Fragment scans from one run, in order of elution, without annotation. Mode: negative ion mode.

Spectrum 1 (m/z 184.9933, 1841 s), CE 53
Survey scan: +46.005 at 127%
68.9958 1.000 / 73.4768 0.115 / 114.9919 0.177 / 142.5179 0.116 / 162.5658 0.121

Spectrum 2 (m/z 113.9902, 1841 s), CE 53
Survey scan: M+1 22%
56.0185 0.186 / 68.9958 0.806 / 69.9993 1.000 / 105.9603 0.199

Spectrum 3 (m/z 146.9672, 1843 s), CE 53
61.9883 1.000

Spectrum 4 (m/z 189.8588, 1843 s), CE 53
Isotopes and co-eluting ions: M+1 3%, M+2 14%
56.0130 0.044 / 61.9883 1.000 / 81.0579 0.045 / 94.1108 0.046 / 143.8664 0.625 / 145.8252 0.046 / 159.8520 0.047 / 161.8770 0.358 / 189.8589 0.052

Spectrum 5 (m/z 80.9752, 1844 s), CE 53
50.3595 1.000 / 58.1389 0.893

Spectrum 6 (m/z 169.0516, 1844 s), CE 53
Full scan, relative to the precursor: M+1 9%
79.9577 1.000 / 85.0302 0.686 / 91.9927 0.913 / 147.9001 0.805 / 151.0745 0.791

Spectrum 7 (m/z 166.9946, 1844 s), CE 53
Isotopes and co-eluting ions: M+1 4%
68.9957 1.000 / 86.7269 0.101 / 136.3482 0.133

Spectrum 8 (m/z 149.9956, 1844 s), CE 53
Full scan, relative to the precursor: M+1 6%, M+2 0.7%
52.3125 0.682 / 61.8723 0.690 / 65.7178 0.625 / 70.3637 0.748 / 71.8326 0.810 / 84.4713 0.723 / 91.9890 1.000 / 106.9323 0.952 / 128.6087 0.844 / 138.3245 0.892

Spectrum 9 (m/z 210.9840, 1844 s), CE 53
54.6981 0.706 / 91.9894 1.000 / 115.9719 0.780 / 154.3795 0.864 / 154.3918 0.916 / 193.3969 0.831 / 193.7296 0.883

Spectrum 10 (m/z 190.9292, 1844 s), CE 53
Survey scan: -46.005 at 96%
61.9885 0.629 / 63.0452 0.404 / 91.9901 1.000 / 92.9994 0.717 / 102.9507 0.475 / 125.9880 0.484

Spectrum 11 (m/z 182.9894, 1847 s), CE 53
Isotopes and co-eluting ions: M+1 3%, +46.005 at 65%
68.9958 1.000 / 112.9871 0.276

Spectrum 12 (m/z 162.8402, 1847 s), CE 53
51.9330 0.030 / 61.9884 1.000 / 65.9986 0.034 / 162.8404 0.799

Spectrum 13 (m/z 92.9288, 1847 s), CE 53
58.9930 0.162 / 64.0070 0.351 / 65.0145 1.000 / 65.9988 0.273 / 92.9294 0.790

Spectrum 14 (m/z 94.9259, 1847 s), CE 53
57.0767 0.301 / 60.0277 0.256 / 65.0766 0.296 / 72.9587 0.304 / 94.9260 1.000

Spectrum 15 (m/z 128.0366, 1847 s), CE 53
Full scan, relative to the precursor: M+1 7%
50.7605 0.385 / 51.8863 0.352 / 63.7167 0.385 / 63.7453 0.373 / 73.5074 0.458 / 85.1192 0.429 / 91.6459 0.423 / 91.9913 0.973 / 94.7277 0.417 / 128.0370 1.000

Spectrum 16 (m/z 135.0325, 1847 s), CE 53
60.9880 0.343 / 65.0145 0.498 / 65.9987 0.287 / 68.9187 0.291 / 72.9768 0.316 / 89.0640 0.375 / 91.9915 0.404 / 92.0262 1.000 / 99.9269 0.722 / 135.0327 0.630

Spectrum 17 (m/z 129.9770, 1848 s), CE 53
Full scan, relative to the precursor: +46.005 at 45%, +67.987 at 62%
61.9883 1.000 / 68.0023 0.101 / 91.9905 0.100 / 121.9383 0.095 / 124.0266 0.090 / 124.9077 0.103

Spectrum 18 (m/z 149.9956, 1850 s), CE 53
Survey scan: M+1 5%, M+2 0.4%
72.0198 0.109 / 91.9930 0.143 / 97.1005 0.111 / 106.0060 0.375 / 149.9958 1.000

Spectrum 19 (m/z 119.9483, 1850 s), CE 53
61.9884 1.000

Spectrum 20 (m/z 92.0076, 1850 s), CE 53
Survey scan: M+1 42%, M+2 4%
65.0148 0.931 / 72.9487 0.995 / 79.9146 1.000

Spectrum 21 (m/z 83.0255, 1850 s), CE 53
60.0719 0.094 / 65.9240 0.066 / 83.0255 1.000

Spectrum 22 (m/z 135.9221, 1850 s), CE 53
60.4188 0.055 / 61.9883 1.000 / 82.5206 0.063 / 91.9925 0.103 / 104.5853 0.055

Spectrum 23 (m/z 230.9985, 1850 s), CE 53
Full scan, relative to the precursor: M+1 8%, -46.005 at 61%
61.9883 0.116 / 68.9958 1.000 / 79.9367 0.122 / 82.1121 0.116 / 91.9919 0.234 / 114.9913 0.121

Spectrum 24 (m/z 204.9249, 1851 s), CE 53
51.2814 0.069 / 51.5072 0.057 / 52.6445 0.073 / 61.9884 1.000 / 91.9883 0.091 / 133.6005 0.081

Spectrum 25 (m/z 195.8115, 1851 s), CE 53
61.9882 0.564 / 82.9571 0.327 / 91.9900 0.629 / 160.8432 1.000 / 195.8122 0.394

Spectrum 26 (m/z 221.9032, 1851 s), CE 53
54.0826 0.561 / 66.5247 0.544 / 79.8375 0.575 / 86.1978 0.595 / 86.6997 0.611 / 91.5824 0.714 / 91.9892 1.000 / 92.5294 0.619 / 118.9012 0.677 / 134.7187 0.625 / 192.5548 0.607 / 206.4386 0.569

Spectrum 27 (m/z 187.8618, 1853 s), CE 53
61.9884 1.000 / 91.9892 0.036 / 91.9939 0.037 / 112.0226 0.030 / 141.8694 0.584 / 159.8800 0.439 / 187.8620 0.061

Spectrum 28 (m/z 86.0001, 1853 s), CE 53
60.0506 0.029 / 63.3153 0.034 / 65.1046 0.041 / 71.0102 0.031 / 86.0002 1.000

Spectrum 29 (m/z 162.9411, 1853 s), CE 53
61.9883 1.000

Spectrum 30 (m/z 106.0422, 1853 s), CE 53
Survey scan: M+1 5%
62.2938 0.809 / 63.9731 0.848 / 91.9897 1.000

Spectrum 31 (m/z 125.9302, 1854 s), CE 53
61.8931 0.235 / 65.9986 0.346 / 91.9931 0.658 / 125.9303 1.000

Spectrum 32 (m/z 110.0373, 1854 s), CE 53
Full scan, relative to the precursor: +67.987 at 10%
53.0151 0.551 / 84.0736 0.687 / 91.9916 1.000

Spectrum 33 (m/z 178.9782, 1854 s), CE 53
70.0411 0.140 / 84.9914 1.000 / 91.9917 0.426 / 95.9466 0.142 / 129.9499 0.163 / 136.9851 0.161 / 138.8362 0.170 / 160.1844 0.128

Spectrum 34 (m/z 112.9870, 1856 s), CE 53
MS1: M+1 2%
68.9959 1.000 / 112.9870 0.042

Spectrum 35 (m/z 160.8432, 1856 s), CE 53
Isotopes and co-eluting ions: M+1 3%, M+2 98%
50.2066 0.031 / 57.0943 0.036 / 69.9806 0.037 / 73.7497 0.036 / 91.9906 0.046 / 144.5876 0.044 / 160.8433 1.000

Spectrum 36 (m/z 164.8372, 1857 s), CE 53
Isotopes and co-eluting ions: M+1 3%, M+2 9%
61.9884 0.405 / 65.9987 0.126 / 71.0999 0.115 / 105.8981 0.148 / 128.1723 0.144 / 164.8371 1.000

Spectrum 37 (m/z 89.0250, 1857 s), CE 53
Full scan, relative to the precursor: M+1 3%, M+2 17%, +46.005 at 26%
59.7678 0.109 / 89.0250 1.000

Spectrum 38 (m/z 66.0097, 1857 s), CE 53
53.3651 0.010 / 66.0098 1.000

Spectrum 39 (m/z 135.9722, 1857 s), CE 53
59.8908 0.038 / 61.9883 1.000 / 65.0145 0.065 / 79.9580 0.059 / 91.9901 0.079 / 135.9727 0.231

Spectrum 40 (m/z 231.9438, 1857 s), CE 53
61.9884 1.000 / 99.9269 0.222 / 146.9674 0.074 / 153.9900 0.058

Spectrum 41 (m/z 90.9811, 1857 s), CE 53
65.2208 0.943 / 66.8858 1.000

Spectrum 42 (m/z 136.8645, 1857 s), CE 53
50.0249 0.266 / 65.9985 0.546 / 79.9578 0.485 / 82.9908 0.272 / 108.0539 0.380 / 136.8642 1.000

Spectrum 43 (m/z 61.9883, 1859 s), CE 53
61.9884 1.000

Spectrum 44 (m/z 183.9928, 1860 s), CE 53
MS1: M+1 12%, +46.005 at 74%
68.9959 1.000 / 69.9993 0.483 / 112.9871 0.103 / 113.9903 0.173

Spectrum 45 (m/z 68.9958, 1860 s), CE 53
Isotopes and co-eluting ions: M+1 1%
51.0042 0.851 / 61.2277 1.000

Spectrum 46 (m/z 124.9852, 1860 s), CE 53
61.9883 1.000 / 69.9101 0.037 / 91.9887 0.042 / 96.9610 0.097

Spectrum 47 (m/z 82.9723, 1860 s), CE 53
51.1952 0.871 / 54.6680 1.000 / 58.9793 0.892 / 65.6062 0.899 / 66.3648 0.921

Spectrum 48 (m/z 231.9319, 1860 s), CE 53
57.8979 0.048 / 61.9883 1.000 / 85.9869 0.054 / 91.9898 0.077 / 99.9271 0.224 / 134.8747 0.056

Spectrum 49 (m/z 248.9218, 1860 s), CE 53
61.9881 0.253 / 75.0731 0.192 / 99.9267 1.000 / 172.1339 0.181

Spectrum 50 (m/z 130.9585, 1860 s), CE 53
53.7385 0.528 / 57.8151 0.659 / 62.9497 0.693 / 63.8639 0.594 / 75.4025 0.599 / 75.4067 0.645 / 86.9409 1.000 / 108.7921 0.618 / 109.3821 0.567

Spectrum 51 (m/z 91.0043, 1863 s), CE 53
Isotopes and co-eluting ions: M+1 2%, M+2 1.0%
51.6647 0.877 / 52.9121 0.850 / 56.6125 1.000 / 75.5018 0.950

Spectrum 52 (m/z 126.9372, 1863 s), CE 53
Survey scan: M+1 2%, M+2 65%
63.3584 0.044 / 64.5869 0.055 / 69.5645 0.043 / 75.5281 0.046 / 75.5816 0.044 / 82.9465 1.000 / 85.7078 0.044 / 86.6183 0.047 / 91.7707 0.052 / 91.9924 0.072

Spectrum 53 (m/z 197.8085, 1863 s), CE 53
61.9882 1.000 / 68.9960 0.275 / 141.8286 0.151 / 149.8504 0.152 / 160.8440 0.212 / 162.8401 0.577 / 181.9965 0.141 / 197.8094 0.250

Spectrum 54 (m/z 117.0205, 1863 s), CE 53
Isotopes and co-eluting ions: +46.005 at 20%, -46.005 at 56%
73.0297 0.502 / 91.9913 0.121 / 99.9270 1.000 / 117.0208 0.150

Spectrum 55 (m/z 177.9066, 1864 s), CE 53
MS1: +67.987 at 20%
59.0467 0.130 / 61.9883 1.000 / 80.0064 0.143 / 91.9923 0.138 / 92.9283 0.156

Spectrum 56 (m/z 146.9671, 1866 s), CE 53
61.9883 1.000

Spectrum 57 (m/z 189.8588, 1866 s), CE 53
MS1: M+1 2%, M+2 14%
61.9883 1.000 / 77.9893 0.034 / 80.8956 0.036 / 83.9924 0.032 / 129.8939 0.039 / 143.8665 0.437 / 161.8766 0.323 / 189.8599 0.053

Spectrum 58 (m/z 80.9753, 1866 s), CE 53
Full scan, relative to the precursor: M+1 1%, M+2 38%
56.3850 1.000

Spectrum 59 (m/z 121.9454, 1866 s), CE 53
61.9883 1.000

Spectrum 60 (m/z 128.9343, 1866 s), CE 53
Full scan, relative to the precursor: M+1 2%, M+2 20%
61.1520 0.078 / 65.1144 0.085 / 84.9436 1.000 / 92.3339 0.080 / 94.3528 0.080 / 97.4818 0.079 / 127.3912 0.115

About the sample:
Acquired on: Thermo Q Exactive Orbitrap
Run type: pooled QC
This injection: sample source: Quality Control; chromatography: HILIC; Merck SeQuant ZIC-HILIC (150 x 2.1 mm, 5 µm); treatment group: Quality Control; material: Duodenum
Dataset: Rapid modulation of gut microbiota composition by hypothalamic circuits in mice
